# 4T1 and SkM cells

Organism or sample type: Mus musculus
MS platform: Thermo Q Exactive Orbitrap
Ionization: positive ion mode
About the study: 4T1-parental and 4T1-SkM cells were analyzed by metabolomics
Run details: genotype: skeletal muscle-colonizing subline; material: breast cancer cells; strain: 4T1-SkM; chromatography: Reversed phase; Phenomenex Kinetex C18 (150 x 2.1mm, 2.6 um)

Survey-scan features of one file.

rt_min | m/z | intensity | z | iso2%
1.28 | 131.974 | 3.2e5 | - | -
1.28 | 110.522 | 1.9e5 | - | -
1.28 | 150.014 | 1.5e5 | - | -
1.28 | 190.993 | 1.1e5 | - | -
1.28 | 99.014 | 9.3e4 | - | -
1.28 | 103.039 | 1.7e4 | - | -
1.28 | 139.050 | 1.5e4 | - | -
1.28 | 133.101 | 1.4e4 | - | -
1.28 | 165.091 | 1.4e4 | - | -
1.29 | 91.024 | 7.8e4 | - | -
1.29 | 141.051 | 2.6e4 | - | -
1.29 | 117.055 | 2.1e4 | - | -
1.29 | 89.035 | 1.8e4 | - | -
1.29 | 95.031 | 1.6e4 | - | -
1.29 | 123.545 | 1.6e4 | - | -
1.29 | 300.676 | 2.0e5 | 2 | -
1.29 | 156.966 | 3.8e4 | - | -
1.29 | 141.014 | 1.9e4 | - | -
1.29 | 178.086 | 1.8e4 | - | -
1.29 | 176.953 | 1.5e4 | - | -
1.30 | 281.113 | 9.8e4 | - | -
1.30 | 129.979 | 6.4e4 | - | -
1.30 | 201.461 | 4.3e4 | - | -
1.30 | 112.076 | 2.4e4 | - | -
1.30 | 195.099 | 2.1e4 | - | -
1.30 | 90.020 | 1.9e4 | - | -
1.30 | 127.967 | 1.7e4 | - | -
1.30 | 116.972 | 1.7e4 | - | -
1.30 | 215.164 | 1.5e4 | - | -
1.30 | 204.967 | 3.9e4 | - | -
1.30 | 111.080 | 1.7e4 | - | -
1.30 | 113.096 | 1.5e4 | - | -
1.30 | 119.086 | 1.4e4 | - | -
1.31 | 91.028 | 4.0e5 | - | -
1.31 | 164.074 | 6.0e4 | - | -
1.31 | 201.991 | 2.0e4 | - | -
1.31 | 253.179 | 1.4e4 | - | -
1.32 | 123.117 | 2.7e4 | - | -
1.32 | 96.526 | 2.1e4 | - | -
1.32 | 146.039 | 1.9e4 | - | -
1.32 | 188.128 | 1.7e4 | - | -
1.32 | 103.032 | 7.6e4 | - | -
1.32 | 100.029 | 4.5e4 | - | -
1.32 | 199.029 | 2.0e4 | - | -
1.33 | 141.055 | 1.6e4 | - | -
1.34 | 244.115 | 1.1e5 | - | -
1.34 | 207.639 | 9.8e4 | - | -
1.34 | 250.093 | 8.0e4 | - | -
1.34 | 109.042 | 4.6e4 | - | -
1.34 | 114.026 | 2.8e4 | - | -
1.34 | 181.993 | 2.5e4 | - | -
1.34 | 129.054 | 2.5e4 | - | -
1.34 | 130.123 | 2.3e4 | - | -
1.34 | 120.024 | 1.1e5 | - | -
1.34 | 107.529 | 4.9e4 | - | -
1.34 | 123.046 | 2.7e4 | - | -
1.34 | 111.080 | 1.4e4 | - | -
1.35 | 97.534 | 1.3e5 | - | -
1.35 | 127.050 | 9.8e4 | - | -
1.35 | 233.149 | 4.5e4 | - | -
1.35 | 225.185 | 1.7e4 | - | -
1.36 | 106.029 | 2.8e4 | - | -
1.36 | 107.031 | 2.8e4 | - | -
1.36 | 279.133 | 2.6e4 | - | -
1.36 | 119.014 | 1.6e4 | - | -
1.36 | 127.967 | 1.5e4 | - | -
1.37 | 172.097 | 2.1e4 | - | -
1.37 | 237.221 | 1.5e4 | - | -
1.37 | 85.040 | 1.4e4 | - | -
1.38 | 276.155 | 2.7e4 | - | -
1.39 | 111.541 | 2.3e5 | - | -
1.39 | 396.948 | 5.6e4 | - | -
1.39 | 111.537 | 5.3e4 | - | -
1.39 | 396.697 | 5.2e4 | - | -
1.39 | 235.111 | 3.5e4 | - | -
1.39 | 269.211 | 3.3e4 | - | -
1.39 | 171.034 | 2.7e4 | - | -
1.39 | 185.023 | 1.4e5 | - | -
1.39 | 210.050 | 1.2e5 | - | -
1.39 | 158.003 | 9.8e4 | - | -
1.39 | 113.036 | 7.5e4 | - | -
1.39 | 130.967 | 7.2e4 | - | -
1.39 | 283.263 | 7.1e4 | 1 | -
1.39 | 130.008 | 6.1e4 | - | -
1.39 | 250.147 | 5.3e4 | - | -
1.39 | 121.065 | 4.3e4 | - | -
1.39 | 147.990 | 4.0e4 | - | -
1.39 | 241.216 | 3.9e4 | - | -
1.39 | 102.013 | 3.8e4 | - | -
1.39 | 528.594 | 3.4e4 | 3 | -
1.39 | 108.536 | 3.1e4 | - | -
1.39 | 145.086 | 2.8e4 | - | -
1.39 | 201.018 | 2.8e4 | - | -
1.39 | 291.065 | 2.5e4 | - | -
1.39 | 118.032 | 2.4e4 | - | -
1.39 | 114.967 | 2.3e4 | - | -
1.39 | 297.242 | 2.0e4 | - | -
1.39 | 72.937 | 2.0e4 | - | -
1.39 | 112.037 | 1.9e4 | - | -
1.39 | 260.010 | 1.9e4 | - | -
1.39 | 269.247 | 1.9e4 | - | -
1.39 | 103.532 | 1.8e4 | - | -
1.39 | 105.042 | 1.6e4 | - | -
1.40 | 103.054 | 3.9e5 | 1 | -
1.40 | 131.049 | 3.2e5 | - | -
1.40 | 149.060 | 2.8e5 | 1 | -
1.40 | 250.038 | 2.6e5 | 1 | -
1.40 | 188.068 | 1.6e5 | - | -
1.40 | 167.084 | 1.3e5 | - | -
1.40 | 118.065 | 1.3e5 | - | -
1.40 | 107.049 | 1.2e5 | - | -
1.40 | 144.081 | 7.1e4 | - | -
1.40 | 121.078 | 6.4e4 | - | -
1.40 | 77.038 | 5.4e4 | - | -
1.40 | 91.054 | 5.1e4 | - | -
1.40 | 266.011 | 4.7e4 | - | -
1.40 | 138.055 | 3.9e4 | - | -
1.40 | 272.020 | 3.8e4 | - | -
1.40 | 354.285 | 3.7e4 | - | -
1.40 | 93.070 | 3.0e4 | - | -
1.40 | 129.054 | 2.3e4 | - | -
1.40 | 73.532 | 2.3e4 | - | -
1.40 | 135.117 | 2.1e4 | - | -
1.40 | 140.002 | 2.0e4 | - | -
1.40 | 107.085 | 1.9e4 | - | -
1.40 | 392.287 | 1.7e4 | - | -
1.40 | 100.033 | 2.4e5 | - | -
1.40 | 187.126 | 4.9e4 | - | -
1.40 | 145.000 | 4.3e4 | - | -
1.40 | 100.529 | 2.6e4 | - | -
1.40 | 128.042 | 2.6e4 | - | -
1.40 | 191.001 | 2.5e4 | - | -
1.40 | 197.001 | 2.3e4 | - | -
1.40 | 397.198 | 2.2e4 | - | -
1.40 | 184.486 | 2.0e4 | - | -
1.40 | 90.008 | 1.7e4 | - | -
1.40 | 113.529 | 1.6e4 | - | -
1.40 | 150.091 | 1.5e4 | - | -
1.40 | 128.118 | 1.4e4 | - | -
1.41 | 111.541 | 2.2e5 | - | -
1.41 | 176.013 | 2.7e4 | - | -
1.41 | 153.033 | 2.5e4 | - | -
1.41 | 235.000 | 1.6e4 | - | -
1.42 | 219.134 | 9.3e4 | - | -
1.42 | 183.989 | 6.7e4 | - | -
1.42 | 157.028 | 4.2e4 | - | -
1.42 | 170.985 | 3.8e4 | - | -
1.42 | 224.011 | 3.1e4 | - | -
1.42 | 104.008 | 1.9e4 | - | -
1.42 | 245.945 | 1.7e4 | - | -
1.42 | 118.047 | 8.1e4 | - | -
1.42 | 293.170 | 5.4e4 | - | -
1.42 | 155.070 | 2.8e4 | - | -
1.42 | 225.185 | 1.8e4 | - | -
1.42 | 205.086 | 1.6e4 | - | -
1.43 | 219.155 | 9.4e4 | 3 | -
1.43 | 99.014 | 9.2e4 | - | -
1.43 | 237.087 | 5.0e4 | - | -
1.43 | 91.524 | 4.4e4 | - | -
1.43 | 296.170 | 3.1e4 | - | -
1.43 | 88.525 | 3.0e4 | - | -
1.43 | 328.228 | 2.8e4 | - | -
1.43 | 151.075 | 2.6e4 | - | -
1.43 | 122.019 | 9.9e4 | - | -
1.43 | 148.977 | 8.6e4 | - | -
1.43 | 267.097 | 4.2e4 | - | -
1.43 | 120.044 | 3.3e4 | - | -
1.43 | 318.152 | 2.0e4 | - | -
1.43 | 269.283 | 2.0e4 | - | -
1.43 | 141.055 | 1.5e4 | - | -
1.44 | 110.522 | 1.5e5 | - | -
1.44 | 199.996 | 2.4e4 | - | -
1.44 | 140.071 | 1.6e4 | - | -
1.45 | 114.964 | 2.6e4 | - | -
1.45 | 158.013 | 2.2e4 | - | -
1.45 | 152.016 | 1.7e4 | - | -
1.45 | 138.986 | 5.5e4 | - | -
1.45 | 171.138 | 2.7e4 | - | -
1.45 | 238.927 | 2.5e4 | - | -
1.45 | 130.533 | 2.2e4 | - | -
1.45 | 97.065 | 2.1e4 | - | -
1.45 | 154.086 | 1.7e4 | - | -
1.45 | 193.989 | 1.6e4 | - | -
1.46 | 255.944 | 5.4e4 | - | -
1.46 | 275.652 | 3.1e4 | - | -
1.46 | 236.938 | 2.3e4 | - | -
1.46 | 127.087 | 2.3e4 | - | -
1.46 | 197.117 | 2.1e4 | - | -
1.46 | 165.091 | 1.9e4 | - | -
1.46 | 163.075 | 1.9e4 | - | -
1.47 | 279.159 | 2.1e5 | - | -
1.47 | 82.537 | 1.7e5 | - | -
1.47 | 92.522 | 1.3e5 | - | -
1.47 | 141.978 | 4.9e4 | - | -
1.47 | 211.131 | 4.8e4 | - | -
1.47 | 113.035 | 3.8e4 | - | -
1.47 | 83.517 | 2.9e4 | - | -
1.47 | 165.983 | 2.6e4 | - | -
1.47 | 181.083 | 1.7e4 | - | -
1.47 | 179.064 | 1.7e4 | - | -
1.47 | 260.010 | 1.5e4 | - | -
1.47 | 166.098 | 1.4e4 | - | -
1.47 | 75.055 | 3.2e5 | - | -
1.47 | 181.122 | 3.2e4 | - | -
1.47 | 246.145 | 2.2e4 | - | -
1.47 | 96.526 | 2.0e4 | - | -
1.47 | 67.510 | 1.7e4 | - | -
1.47 | 164.994 | 1.6e4 | - | -
1.47 | 225.149 | 1.5e4 | - | -
1.47 | 124.112 | 1.5e4 | - | -
1.47 | 95.031 | 1.3e4 | - | -
1.48 | 151.035 | 1.4e5 | - | -
1.48 | 124.039 | 8.1e4 | - | -
1.48 | 82.022 | 8.0e4 | - | -
1.48 | 128.019 | 3.4e4 | - | -
1.48 | 129.054 | 2.2e4 | - | -
1.48 | 172.170 | 1.6e4 | - | -
1.48 | 139.050 | 1.5e4 | - | -
1.48 | 264.989 | 1.5e4 | - | -
1.49 | 116.002 | 3.5e5 | - | -
1.49 | 168.016 | 1.9e5 | - | -
1.49 | 176.972 | 1.4e5 | - | -
1.49 | 171.006 | 8.1e4 | - | -
1.49 | 162.007 | 7.6e4 | - | -
1.49 | 155.013 | 6.2e4 | - | -
1.49 | 113.036 | 4.0e4 | - | -
1.49 | 85.048 | 3.4e4 | - | -
1.49 | 159.102 | 3.3e4 | - | -
1.49 | 281.170 | 2.9e4 | - | -
1.49 | 169.009 | 2.6e4 | - | -
1.49 | 83.038 | 2.5e4 | - | -
1.49 | 273.954 | 2.2e4 | - | -
1.49 | 157.974 | 2.1e4 | - | -
1.49 | 237.999 | 2.1e4 | - | -
1.49 | 178.086 | 1.7e4 | - | -
1.49 | 198.091 | 1.4e4 | - | -
1.49 | 267.268 | 1.3e4 | - | -
1.49 | 260.160 | 3.0e4 | - | -
1.49 | 126.091 | 2.2e4 | - | -
1.49 | 112.037 | 2.0e4 | - | -
1.49 | 223.169 | 2.0e4 | - | -
1.49 | 72.937 | 1.8e4 | - | -
1.49 | 120.044 | 1.5e4 | - | -
1.50 | 280.129 | 9.6e4 | - | -
1.50 | 139.048 | 2.5e4 | - | -
1.50 | 121.072 | 2.3e4 | - | -
1.51 | 257.660 | 2.4e4 | - | -
1.51 | 630.070 | 2.1e4 | - | -
1.51 | 129.054 | 2.0e4 | - | -
1.51 | 215.164 | 1.7e4 | - | -
1.51 | 103.532 | 1.6e4 | - | -
1.52 | 101.528 | 8.5e4 | - | -
1.52 | 212.119 | 4.0e4 | - | -
1.52 | 100.030 | 2.0e4 | - | -
1.52 | 188.128 | 1.8e4 | - | -
1.52 | 163.002 | 1.7e4 | - | -
1.52 | 200.991 | 1.5e4 | - | -
1.52 | 152.036 | 1.2e4 | - | -
1.52 | 186.019 | 6.3e4 | - | -
1.52 | 167.977 | 6.2e4 | - | -
1.52 | 203.139 | 5.7e4 | - | -
1.52 | 116.107 | 3.4e4 | - | -
1.52 | 271.916 | 2.3e4 | - | -
1.52 | 100.529 | 2.1e4 | - | -
1.52 | 284.266 | 1.7e4 | - | -
1.52 | 193.122 | 1.3e4 | - | -
1.53 | 110.522 | 1.4e5 | - | -
1.53 | 112.520 | 2.3e4 | - | -
1.53 | 144.992 | 2.0e4 | - | -
1.53 | 161.081 | 1.9e4 | - | -
1.53 | 312.942 | 1.5e4 | - | -
1.53 | 193.989 | 1.4e4 | - | -
1.53 | 85.040 | 1.3e4 | - | -
1.54 | 252.174 | 3.1e4 | - | -
1.54 | 317.110 | 3.0e4 | - | -
1.54 | 172.133 | 2.1e4 | - | -
1.54 | 150.091 | 1.7e4 | - | -
1.54 | 609.091 | 1.6e4 | - | -
1.54 | 257.409 | 5.4e4 | - | -
1.54 | 197.992 | 2.8e4 | - | -
1.54 | 201.991 | 2.2e4 | - | -
1.54 | 140.071 | 1.9e4 | - | -
1.55 | 342.877 | 2.9e4 | - | -
1.56 | 172.097 | 1.9e4 | - | -
1.56 | 107.070 | 1.4e5 | - | -
1.56 | 99.014 | 7.4e4 | - | -
1.56 | 249.126 | 5.8e4 | - | -
1.56 | 112.519 | 2.4e4 | - | -
1.56 | 115.087 | 1.7e4 | - | -
1.57 | 100.076 | 3.1e5 | - | -
1.57 | 106.539 | 5.7e4 | - | -
1.57 | 113.035 | 2.9e4 | - | -
1.57 | 414.456 | 2.2e4 | - | -
1.57 | 190.144 | 2.0e4 | - | -
1.57 | 116.962 | 1.4e4 | - | -
1.57 | 153.125 | 9.5e4 | - | -
1.57 | 121.101 | 2.0e4 | - | -
1.57 | 109.065 | 1.6e4 | - | -
1.58 | 189.123 | 3.3e4 | - | -
1.58 | 173.128 | 1.6e4 | - | -
1.58 | 89.035 | 1.5e4 | - | -
1.59 | 233.149 | 8.6e4 | - | -
1.59 | 241.115 | 4.4e4 | - | -
1.59 | 187.096 | 1.5e4 | - | -
1.59 | 326.217 | 1.2e5 | - | -
1.59 | 141.979 | 4.0e4 | - | -
1.59 | 129.054 | 2.4e4 | - | -
1.60 | 203.139 | 5.3e4 | - | -
1.60 | 174.112 | 2.2e4 | - | -
1.60 | 113.035 | 2.2e4 | - | -
1.60 | 83.536 | 2.1e4 | - | -
1.61 | 381.085 | 4.5e4 | - | -
1.61 | 204.086 | 3.3e4 | - | -
1.61 | 209.153 | 2.3e4 | - | -
1.61 | 241.179 | 2.2e4 | - | -
1.61 | 184.961 | 1.8e4 | - | -
1.61 | 111.080 | 1.6e4 | - | -
1.61 | 392.287 | 1.4e4 | - | -
1.61 | 359.103 | 4.0e5 | 1 | -
1.61 | 219.542 | 3.9e4 | - | -
1.61 | 236.149 | 3.0e4 | - | -
1.61 | 131.070 | 2.5e4 | - | -
1.61 | 199.029 | 2.0e4 | - | -
1.61 | 114.026 | 1.8e4 | - | -
1.61 | 297.242 | 1.7e4 | - | -
1.62 | 246.144 | 1.3e5 | - | -
1.62 | 584.088 | 3.7e4 | - | -
1.62 | 138.055 | 3.4e4 | - | -
1.63 | 195.123 | 3.9e5 | 1 | -
1.63 | 217.104 | 1.4e5 | - | -
1.63 | 170.563 | 8.3e4 | - | -
1.63 | 608.088 | 7.8e4 | - | -
1.63 | 240.180 | 5.6e4 | - | -
1.63 | 202.107 | 5.1e4 | - | -
1.63 | 159.055 | 4.5e4 | - | -
1.63 | 153.998 | 4.3e4 | - | -
1.63 | 342.156 | 3.4e4 | - | -
1.63 | 341.003 | 2.4e4 | - | -
1.63 | 161.081 | 1.6e4 | - | -
1.63 | 242.099 | 2.9e5 | - | -
1.63 | 150.049 | 5.3e4 | - | -
1.63 | 299.091 | 4.9e4 | - | -
1.63 | 184.097 | 3.4e4 | - | -
1.63 | 139.050 | 2.0e4 | - | -
1.63 | 625.115 | 1.9e4 | - | -
1.65 | 261.144 | 2.4e4 | - | -
1.65 | 73.532 | 1.7e4 | - | -
1.65 | 180.159 | 1.1e5 | - | -
1.65 | 173.117 | 5.1e4 | - | -
1.65 | 109.515 | 4.8e4 | - | -
1.65 | 405.009 | 4.7e4 | - | -
1.65 | 90.091 | 4.7e4 | - | -
1.65 | 288.203 | 4.3e4 | - | -
1.65 | 293.170 | 4.1e4 | - | -
1.65 | 270.192 | 3.9e4 | - | -
1.65 | 175.119 | 3.9e4 | - | -
1.65 | 137.060 | 2.3e4 | - | -
1.65 | 130.977 | 2.0e4 | - | -
1.65 | 230.982 | 1.7e4 | - | -
1.66 | 279.197 | 4.6e5 | 2 | -
1.66 | 199.988 | 4.2e5 | - | -
1.66 | 186.956 | 2.4e5 | - | -
1.66 | 128.951 | 2.1e5 | - | -
1.66 | 186.468 | 1.6e5 | - | -
1.66 | 172.977 | 9.1e4 | - | -
1.66 | 227.983 | 8.0e4 | - | -
1.66 | 135.970 | 5.9e4 | - | -
1.66 | 116.972 | 5.8e4 | - | -
1.66 | 143.034 | 4.9e4 | - | -
1.66 | 100.050 | 4.6e4 | - | -
1.66 | 497.259 | 4.0e4 | - | -
1.66 | 156.102 | 3.4e4 | - | -
1.66 | 158.972 | 3.2e4 | - | -
1.66 | 139.050 | 2.9e4 | - | -
1.66 | 104.107 | 2.9e4 | - | -
1.66 | 190.979 | 2.6e4 | - | -
1.66 | 125.082 | 2.1e4 | - | -
1.66 | 97.065 | 1.9e4 | - | -
1.66 | 146.961 | 1.8e4 | - | -
1.66 | 127.967 | 1.7e4 | - | -
1.67 | 100.510 | 2.9e5 | - | -
1.67 | 378.719 | 2.6e5 | - | -
1.67 | 260.160 | 1.9e5 | - | -
1.67 | 378.970 | 1.8e5 | - | -
1.67 | 111.984 | 7.5e4 | - | -
1.67 | 161.970 | 5.8e4 | - | -
1.67 | 100.014 | 4.9e4 | - | -
1.67 | 140.962 | 3.7e4 | - | -
1.67 | 194.118 | 7.3e4 | - | -
1.68 | 125.071 | 8.9e4 | - | -
1.68 | 118.967 | 3.4e4 | - | -
1.68 | 638.557 | 3.9e5 | - | -
1.68 | 247.167 | 2.3e5 | - | -
1.68 | 234.170 | 1.4e5 | - | -
1.68 | 133.975 | 1.2e5 | - | -
1.68 | 366.206 | 1.1e5 | - | -
1.68 | 108.518 | 9.2e4 | - | -
1.68 | 183.137 | 9.2e4 | - | -
1.68 | 101.509 | 4.1e4 | - | -
1.68 | 137.096 | 3.0e4 | - | -
